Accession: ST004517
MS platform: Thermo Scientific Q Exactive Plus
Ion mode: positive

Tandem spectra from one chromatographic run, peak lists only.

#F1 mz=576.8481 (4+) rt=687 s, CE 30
168.1065 44
175.0963 50
176.0755 53
177.1120 406
193.0494 813
194.0529 87
199.1252 134
221.1385 226
229.6515 78
237.0757 999
238.0791 112
243.1517 71
251.6648 50
265.1642 52
273.6766 44
281.1020 193
283.1743 53
325.1282 127
347.6858 38
369.1544 92
413.1799 49
568.8033 52
572.5902 42
678.7541 40
684.7592 44
763.1191 61
763.4554 90
763.7887 41

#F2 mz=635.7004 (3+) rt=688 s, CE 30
131.0702 110
133.0858 999
134.0889 62
146.0935 81
149.0233 230
155.0989 70
168.1067 63
175.0966 86
176.0753 120
177.1120 536
193.0494 438
198.0883 90
199.1252 139
221.1385 241
229.6518 58
237.0757 281
243.1518 84
251.6645 56
265.1653 56
281.1019 359
282.1036 58
283.1747 79
325.1281 268
369.1548 130
413.1797 78
630.0237 121
630.3605 101
635.6999 122

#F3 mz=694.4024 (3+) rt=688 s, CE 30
146.0937 87
149.0234 410
155.0988 86
168.1065 99
175.0965 103
176.0754 111
177.1121 597
193.0496 892
194.0525 122
199.1249 153
221.1386 254
237.0758 999
238.0790 142
243.1515 88
251.0551 175
251.6644 92
273.6793 83
281.1021 526
282.1042 83
295.0829 90
325.1288 330
339.1092 84
369.1548 177
683.0586 157
689.0617 91
694.4064 390
914.5494 94
915.0576 88

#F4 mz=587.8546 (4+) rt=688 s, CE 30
168.1068 40
175.0965 44
177.1121 374
193.0495 730
194.0529 76
199.1252 128
207.6386 37
221.1386 216
221.6401 39
229.6520 61
237.0759 999
238.0792 128
243.1512 81
251.6647 64
265.1652 46
281.1024 131
283.1741 40
325.1287 73
369.1545 58
583.5991 42
583.8489 73
584.0997 44
693.7658 38
699.1023 39
699.4407 45
777.7982 64
778.1310 69
778.4592 45

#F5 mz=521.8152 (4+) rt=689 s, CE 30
146.0938 144
149.0235 393
154.0623 157
155.0990 124
176.0753 426
177.1121 999
193.0495 818
198.0890 284
199.1253 289
221.1382 538
229.6521 113
237.0758 472
243.1515 201
265.1648 126
281.1019 831
282.1049 129
283.1748 133
317.1592 114
325.1284 670
339.1742 162
361.1871 125
369.1550 433
408.2308 140
413.1811 264
437.5825 115
457.2085 146
513.3043 134
513.5535 118

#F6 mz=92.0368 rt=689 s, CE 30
52.0188 874
68.0496 746
68.0538 999
89.0022 619

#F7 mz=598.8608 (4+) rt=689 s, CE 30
168.1065 37
175.0963 46
176.0753 64
177.1120 380
193.0494 720
194.0526 66
199.1252 128
221.1383 196
229.6519 59
237.0757 999
238.0791 116
243.1516 73
251.6646 57
265.1643 41
273.6778 41
281.1020 209
282.1053 38
283.1750 49
325.1282 119
369.1549 87
413.1792 41
594.6057 38
594.8552 80
595.1072 45
713.7813 40
792.4702 51
792.8049 51
793.1420 40

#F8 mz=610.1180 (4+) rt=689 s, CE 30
168.1067 49
175.0965 48
176.0755 63
177.1121 418
193.0495 746
194.0528 64
199.1251 139
207.6385 49
221.1385 221
229.6522 67
237.0758 999
238.0791 116
243.1513 72
251.6644 72
265.1644 45
273.6780 48
281.1020 171
283.1754 53
325.1284 90
327.2014 43
369.1544 71
605.6097 89
605.8629 146
606.1151 60
610.1152 54
728.4557 50
807.1466 48
807.4796 84

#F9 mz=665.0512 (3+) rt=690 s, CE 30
146.0933 79
149.0234 404
154.0626 84
155.0987 97
175.0964 95
176.0754 188
177.1120 610
193.0495 999
194.0531 84
198.0884 89
199.1255 156
221.1384 279
229.6522 80
237.0758 632
238.0795 86
243.1510 101
255.0862 82
263.0912 78
281.1021 528
282.1058 76
283.1760 76
307.1174 96
325.1280 413
369.1544 226
413.1802 112
659.3767 177
659.7099 145
665.0513 206

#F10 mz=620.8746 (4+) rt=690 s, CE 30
175.0966 48
176.0754 54
177.1120 398
193.0495 762
194.0527 74
199.1252 127
221.1384 209
229.6519 70
237.0758 999
238.0790 120
243.1514 76
251.6647 63
265.1649 61
273.6783 55
281.1021 250
283.1750 47
325.1283 131
369.1539 91
413.1805 44
413.7243 44
457.7489 42
612.8318 48
616.6188 79
616.8693 136
617.1182 69
743.4669 74
821.8246 45
822.1567 51

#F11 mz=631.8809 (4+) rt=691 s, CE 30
175.0966 48
176.0754 69
177.1120 448
193.0495 704
194.0530 60
198.0881 48
199.1250 129
221.1383 231
229.6516 55
237.0757 999
238.0792 124
243.1514 84
251.6646 61
265.1640 47
273.6780 43
281.1018 209
283.1753 56
325.1283 117
369.1544 90
413.1807 38
601.3617 41
627.6252 105
627.8752 154
628.1253 72
628.3773 42
631.8832 68
758.1437 47
836.8306 46

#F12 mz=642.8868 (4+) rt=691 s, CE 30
177.1120 404
193.0494 701
194.0527 65
198.0890 45
199.1251 122
207.6390 39
221.1383 202
229.6517 59
237.0757 999
238.0791 112
243.1519 69
251.6649 51
265.1647 56
273.6779 40
281.1020 285
282.1056 40
283.1750 48
325.1284 165
369.1543 104
413.1810 50
634.8467 51
638.6318 104
638.8829 125
639.1317 75
642.8900 75
772.4819 41
772.8148 62
792.8030 40

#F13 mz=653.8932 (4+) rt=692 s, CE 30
193.0494 664
194.0530 72
198.0883 40
199.1250 110
207.6387 42
221.1384 183
229.6516 67
237.0757 999
238.0792 128
243.1513 68
251.6640 51
265.1645 49
273.6783 46
281.1020 249
282.1054 36
283.1744 44
325.1283 136
347.6855 37
369.1539 89
523.7894 37
649.6390 104
649.8881 229
650.1385 94
650.3885 57
653.8959 108
787.1585 47
787.4947 57
807.4810 48

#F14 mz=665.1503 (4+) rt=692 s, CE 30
193.0494 703
194.0529 72
198.0885 39
199.1250 97
207.6390 40
221.1384 175
229.6520 61
237.0757 999
238.0790 110
243.1512 57
251.6645 52
263.0911 39
273.6778 40
281.1020 275
283.1746 42
325.1284 154
369.1542 91
413.1801 47
660.6460 100
660.8942 144
661.1465 69
661.3958 39
665.1518 172
801.8312 49
802.1667 59
807.1513 39
807.4775 39
822.1577 38

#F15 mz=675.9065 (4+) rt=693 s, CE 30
193.0494 689
194.0532 65
199.1250 120
221.1383 188
229.6518 62
237.0756 999
238.0791 120
243.1512 71
251.6650 73
265.1649 51
273.6778 43
281.1020 290
282.1053 39
283.1743 45
325.1282 195
369.1541 107
413.1790 38
634.3806 50
634.6285 46
634.8810 36
671.6516 122
671.9017 179
672.1494 117
672.4009 58
675.9112 134
816.8405 71
817.1747 40
822.1500 41

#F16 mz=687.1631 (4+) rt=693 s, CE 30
193.0495 661
194.0528 65
198.0887 51
199.1251 83
221.1386 174
229.6520 52
237.0758 999
238.0792 116
243.1519 52
251.6649 57
263.0919 37
273.6777 38
281.1021 303
282.1053 44
283.1755 49
325.1286 205
369.1549 125
413.1815 59
645.1371 38
678.8843 42
682.6603 108
682.9082 163
683.1583 107
683.4114 41
687.1656 234
831.1849 40
831.5247 51
836.8365 41

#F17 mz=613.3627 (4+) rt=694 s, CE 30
175.0967 111
176.0755 236
177.1121 777
193.0496 999
194.0533 102
198.0889 168
199.1252 219
220.1021 79
221.1386 407
229.6521 91
237.0760 855
238.0794 102
243.1516 118
251.6648 89
263.0918 67
265.1649 93
281.1023 556
282.1053 84
283.1746 84
307.1191 84
325.1287 350
326.1329 67
327.2006 67
369.1552 220
413.1805 110
609.1067 114
609.3586 106
609.6089 72

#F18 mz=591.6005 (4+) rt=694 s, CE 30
168.1067 53
175.0962 70
176.0753 136
177.1120 554
190.1200 46
191.0909 48
193.0494 999
194.0527 127
198.0888 65
199.1249 141
219.0651 48
221.1384 257
229.6513 46
237.0757 908
238.0792 143
243.1510 91
265.1650 66
281.1019 440
282.1045 67
283.1748 84
325.1284 258
326.1313 57
343.1666 70
353.2173 48
369.1536 147
413.1791 77
587.3451 53
587.5939 47

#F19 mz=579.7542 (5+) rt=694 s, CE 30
199.1251 223
207.6392 52
220.1026 57
221.1388 359
221.6397 64
229.6523 64
237.0759 999
238.0791 142
243.1519 135
251.6653 56
263.0918 50
265.1642 98
281.1021 430
282.1053 48
283.1750 94
307.1183 45
309.1913 45
325.1284 275
326.1315 50
369.1551 193
413.1800 94
457.2071 48
572.9448 65
576.3450 115
719.9363 45
720.1848 90
720.4373 84
720.6917 47

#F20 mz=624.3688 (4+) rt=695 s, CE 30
175.0966 77
176.0758 122
177.1121 543
178.1153 40
193.0496 838
194.0530 86
198.0887 88
199.1254 152
221.1385 283
221.6402 51
229.6521 65
237.0759 999
238.0793 146
243.1513 92
251.6651 57
263.0918 43
265.1640 58
273.6772 41
281.1023 291
282.1054 73
283.1752 68
325.1283 201
326.1326 41
327.2012 46
353.2164 46
369.1544 125
413.1812 59
620.3683 58

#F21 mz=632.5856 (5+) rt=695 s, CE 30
219.1232 32
221.1385 220
221.6404 36
229.6520 44
237.0759 999
238.0793 122
243.1515 96
251.6643 37
265.1642 61
273.6779 50
281.1020 250
282.1055 37
283.1750 64
309.1901 36
325.1284 157
327.2023 36
369.1545 114
413.1791 44
457.2079 33
627.8752 33
628.9797 46
629.1815 138
629.3807 85
629.5823 52
632.5869 61
786.2266 59
786.4745 45
786.7148 33

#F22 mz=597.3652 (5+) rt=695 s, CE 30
207.6385 52
221.1386 353
229.6518 67
237.0759 999
238.0791 165
243.1517 122
251.6655 62
265.1640 62
273.6782 55
281.1022 443
282.1051 82
283.1756 95
307.1177 66
309.1903 52
325.1283 321
327.2011 52
369.1544 192
386.0934 84
413.1813 102
590.3521 73
590.5522 76
590.7532 57
593.7640 72
593.9600 137
594.1624 87
594.3606 68
597.3588 64
742.1987 69

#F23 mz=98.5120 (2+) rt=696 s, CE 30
52.1899 79
52.9358 77
53.0392 113
55.0548 196
55.8611 74
57.0704 74
57.9353 216
66.0838 62
68.5541 249
70.0654 110
71.0496 79
72.9374 243
79.0545 276
81.0701 999
87.0042 173
113.9635 170
123.7745 76
131.9744 161
185.4275 84

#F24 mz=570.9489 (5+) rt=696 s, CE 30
198.0888 155
199.1253 268
207.6396 55
220.1022 103
221.1387 457
221.6400 60
229.6518 94
237.0759 999
238.0794 123
243.1517 144
251.6653 62
265.1645 113
273.6770 59
281.1021 570
282.1054 75
283.1747 108
309.1912 55
325.1284 389
326.1324 58
327.2020 72
355.2634 657
369.1551 224
371.2282 56
373.2739 429
413.1795 105
457.2050 58
562.8441 90
564.3427 76

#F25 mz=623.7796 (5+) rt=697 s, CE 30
219.1228 53
220.1021 56
221.1384 446
221.6400 61
229.6519 80
237.0757 999
238.0790 116
243.1514 141
251.6644 75
263.0914 59
265.1642 116
273.6785 50
281.1020 510
282.1053 72
283.1750 102
307.1173 46
309.1905 82
325.1283 304
326.1309 46
327.2012 75
353.2175 51
369.1545 210
371.2270 57
413.1806 103
616.9684 73
620.3739 140
620.5753 80
620.7759 49

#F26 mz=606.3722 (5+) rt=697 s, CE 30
220.1019 70
221.1384 410
221.6399 73
229.6518 99
237.0757 999
238.0791 144
243.1514 166
251.6650 65
263.0915 67
265.1651 131
273.6772 60
281.1020 550
282.1053 94
283.1752 88
307.1180 66
309.1909 67
323.1112 57
325.1284 356
326.1316 77
327.2005 71
353.2183 65
369.1543 251
413.1810 127
457.2065 64
599.3575 68
602.7632 142
602.9643 74
603.1682 56

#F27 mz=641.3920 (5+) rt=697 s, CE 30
220.1024 42
221.1384 310
221.6400 49
229.6518 53
237.0757 999
238.0792 163
239.1480 37
243.1512 112
251.6643 54
263.0911 44
265.1638 88
281.1019 390
282.1052 64
283.1748 84
307.1179 41
309.1905 56
325.1283 278
326.1320 37
327.2010 57
369.1544 171
413.1806 81
457.2059 41
634.5818 47
637.7928 48
637.9816 80
638.1848 76
638.3869 52
641.3862 112

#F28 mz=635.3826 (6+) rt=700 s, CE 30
263.0919 125
265.1650 225
273.6781 95
281.1022 999
282.1057 158
283.1757 193
307.1176 108
309.1913 162
317.1586 73
323.1131 75
325.1284 714
326.1329 128
327.2011 160
353.2175 130
369.1550 432
370.1585 92
371.2277 74
397.2429 99
413.1798 220
415.2545 95
457.2068 105
503.3103 71
547.3323 80
632.3818 111
632.5490 66
632.7178 68
635.3862 320
723.4363 83

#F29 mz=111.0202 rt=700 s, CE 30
50.3635 945
59.3052 999
66.4467 980

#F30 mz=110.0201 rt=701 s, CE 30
56.5540 150
68.2828 999
80.1638 157
97.4235 560

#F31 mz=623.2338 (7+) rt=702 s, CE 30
307.1191 53
309.1914 82
323.1119 44
325.1285 373
326.1314 45
327.2012 88
341.0653 40
353.2180 67
359.0762 36
369.1543 200
371.2270 56
385.0917 470
386.0945 39
397.2435 40
413.1798 97
415.2534 52
429.1180 999
430.1200 89
457.2066 43
473.1446 364
503.3071 35
517.1704 162
547.3336 54
561.1937 47
591.3593 37
605.2224 161
623.2263 122
679.4108 40

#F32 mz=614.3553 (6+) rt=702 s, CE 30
255.0846 90
263.0930 150
265.1646 340
270.8385 81
273.6772 121
281.1020 999
282.1057 162
283.1745 256
285.5152 93
295.6908 78
307.1172 134
309.1904 167
325.1283 754
326.1322 134
327.2011 213
353.2155 121
369.1544 466
371.2283 128
413.1808 210
415.2532 99
457.2072 108
503.3087 97
547.3330 94
591.3594 92
605.8459 100
614.3615 296
767.4653 86
1004.6295 76

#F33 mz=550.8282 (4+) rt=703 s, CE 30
154.0622 91
155.0987 217
168.1065 164
175.0964 144
176.0757 318
177.1120 999
193.0495 710
194.0531 103
198.0886 176
199.1249 371
220.1019 92
221.1385 417
237.0759 481
243.1516 184
265.1637 112
281.1021 576
282.1057 102
283.1747 105
325.1288 382
327.2005 93
369.1550 252
399.3263 488
400.3308 135
413.1808 104
417.3362 313
418.3392 105
453.3591 89
470.3832 186

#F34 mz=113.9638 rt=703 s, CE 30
63.4337 993
76.7087 999
78.0730 981

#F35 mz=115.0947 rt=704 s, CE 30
61.4706 249
68.9576 999
78.0676 280
97.4263 542
102.2573 301

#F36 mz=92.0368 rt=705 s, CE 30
52.0187 999
59.9306 174
79.9972 152
89.0020 727

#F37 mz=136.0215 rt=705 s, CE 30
63.4290 142
73.1439 144
97.4254 999
100.2895 146
136.0217 854

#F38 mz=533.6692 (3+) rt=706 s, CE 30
110.5377 171
117.0905 74
121.0647 169
124.0804 155
131.0700 100
133.0857 999
146.0937 87
149.0233 235
155.0986 81
163.0388 202
165.0910 71
168.1067 59
175.0962 55
176.0750 135
177.1119 429
193.0495 244
198.0883 103
199.1248 125
207.0653 539
208.0685 65
221.1384 226
237.0757 126
243.1509 66
281.1020 171
325.1271 98
369.1541 60
399.3245 74
687.4277 77

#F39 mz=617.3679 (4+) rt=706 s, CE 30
175.0961 156
176.0752 310
177.1120 999
178.1151 77
190.1198 79
193.0495 684
194.0529 92
198.0886 220
199.1250 311
205.1069 77
207.6381 79
219.0656 79
221.1383 521
221.6392 99
229.6519 125
237.0757 486
243.1515 163
243.6516 81
251.6637 85
265.1636 130
281.1020 561
282.1055 110
283.1757 145
325.1282 409
326.1316 83
327.2007 98
369.1542 245
413.1806 114

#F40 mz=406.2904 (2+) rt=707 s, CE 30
57.0340 70
58.0418 61
59.0497 999
63.4100 59
68.4352 240
73.0287 126
80.0546 92
87.0439 130
88.0234 55
89.0597 491
97.4232 145
97.4293 50
110.0363 238
117.0909 190
127.1242 55
133.0858 293
175.1337 65
177.1120 185
193.0481 62
353.2474 144
363.1120 55
388.2145 59
389.5190 61
586.9980 57
601.2828 67
662.2937 66
770.9835 74
790.1308 59

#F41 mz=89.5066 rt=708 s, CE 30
55.9349 72
71.9298 28
71.9408 21
72.9375 394
74.9982 22
77.9989 54
87.0041 999
88.0045 29

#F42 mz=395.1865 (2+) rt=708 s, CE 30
57.0341 24
59.0497 317
87.0441 243
89.0599 61
97.4225 82
97.4292 25
117.0909 122
162.0313 22
175.1329 37
184.0442 201
184.5461 40
193.0497 28
206.0575 999
206.5592 189
281.1022 50
289.1542 22
303.1153 155
303.6167 41
385.0914 52
429.1183 26
473.1424 28

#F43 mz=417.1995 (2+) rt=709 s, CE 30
89.0597 95
133.0856 50
162.0306 31
184.0440 216
184.5455 27
193.0492 31
195.1224 33
206.0573 999
206.5590 203
303.1150 105
303.6157 36
325.1281 181
325.6296 64
333.6413 34
385.0918 68
429.1172 43
473.1446 39

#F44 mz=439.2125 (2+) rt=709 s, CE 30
89.0596 165
133.0857 64
184.0440 214
184.5455 43
193.0493 52
195.1223 29
206.0572 999
206.5589 219
207.0607 21
303.1150 43
325.1278 187
325.6293 57
333.6405 39
347.1410 184
347.6429 66
355.6542 65
385.0912 98
386.0944 21
429.1178 79
473.1431 56
517.1689 30

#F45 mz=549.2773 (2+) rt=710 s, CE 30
87.0440 161
88.0231 107
89.0596 628
102.0674 50
110.0361 602
110.5378 63
133.0857 379
149.0232 414
177.1119 134
184.0441 63
193.0493 999
194.0525 72
206.0573 185
221.1382 51
237.0756 436
281.1019 91
325.1281 55
341.0656 61
359.0755 52
385.0914 378
386.0948 70
427.2248 88
429.1176 278
435.7380 150
436.2400 58
473.1442 52
531.7585 88
888.4811 77

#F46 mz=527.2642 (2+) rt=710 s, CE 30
73.0288 186
80.0546 57
87.0441 241
88.0231 165
89.0597 776
110.0361 738
110.5376 74
124.0807 58
131.0703 66
133.0857 431
149.0232 391
177.1120 159
184.0439 86
193.0493 999
194.0526 60
206.0574 235
237.0756 415
281.1022 119
325.1277 69
341.0650 63
385.0911 357
386.0946 61
405.2124 91
413.7247 121
429.1182 204
435.7408 58
509.3499 64
844.4540 59

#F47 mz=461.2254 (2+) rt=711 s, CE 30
89.0597 225
110.0363 39
133.0858 90
149.0235 28
162.0311 28
177.1120 22
184.0442 229
184.5459 61
193.0494 80
206.0574 999
206.5590 204
239.1487 27
303.1149 21
325.1282 114
325.6293 30
347.1413 177
347.6432 60
355.6548 67
356.1568 25
369.1544 129
369.6562 52
377.6687 57
385.0918 128
386.0945 21
429.1174 69
444.1987 31
473.1443 70
517.1700 36

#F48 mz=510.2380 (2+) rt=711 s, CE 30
73.0288 186
80.0546 80
87.0441 203
88.0231 183
89.0597 831
101.0598 58
104.1068 82
110.0362 845
110.5378 100
117.0911 63
131.0698 70
133.0858 549
149.0234 423
162.0310 85
176.0750 71
177.1121 252
184.0442 327
184.5457 80
193.0495 999
194.0530 88
206.0575 918
206.5591 188
237.0758 475
281.1014 110
325.1291 70
385.0918 256
429.1180 276
473.1462 75

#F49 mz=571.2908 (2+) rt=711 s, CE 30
87.0441 168
88.0231 121
89.0597 703
102.0675 66
110.0362 628
110.5378 62
133.0858 427
149.0234 380
177.1120 153
184.0442 79
193.0495 999
194.0529 69
206.0575 265
237.0758 494
281.1019 102
325.1282 66
341.0657 66
359.0763 50
385.0916 360
429.1180 402
430.1217 62
449.2382 71
457.7515 130
473.1446 62
545.2585 51
553.7726 110
696.4378 59
932.5052 58

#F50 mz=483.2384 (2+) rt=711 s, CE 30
89.0597 283
110.0363 39
117.0909 70
133.0858 129
162.0309 34
162.1124 47
175.1326 35
184.0442 234
184.5458 38
193.0494 80
206.0574 999
206.5591 192
325.1286 53
347.1415 114
347.6434 37
369.1544 177
369.6557 70
377.6673 87
378.1694 42
385.0913 126
391.1674 125
391.6690 58
399.6807 82
400.1827 44
429.1181 75
466.2126 44
473.1437 87
517.1707 42

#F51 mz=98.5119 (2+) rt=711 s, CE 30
53.8329 95
55.0547 137
55.9351 103
56.9427 269
56.9653 83
57.0340 92
57.9354 637
63.9799 99
68.0460 235
68.0501 568
70.0654 135
71.0494 128
72.9375 739
76.9889 88
79.0544 260
81.0700 999
87.0042 586
87.8196 84
88.0042 103
90.9476 268
96.0092 100
97.0093 170
98.5117 130
107.0693 102
113.9635 529
115.9639 199
116.9711 99
131.9737 315
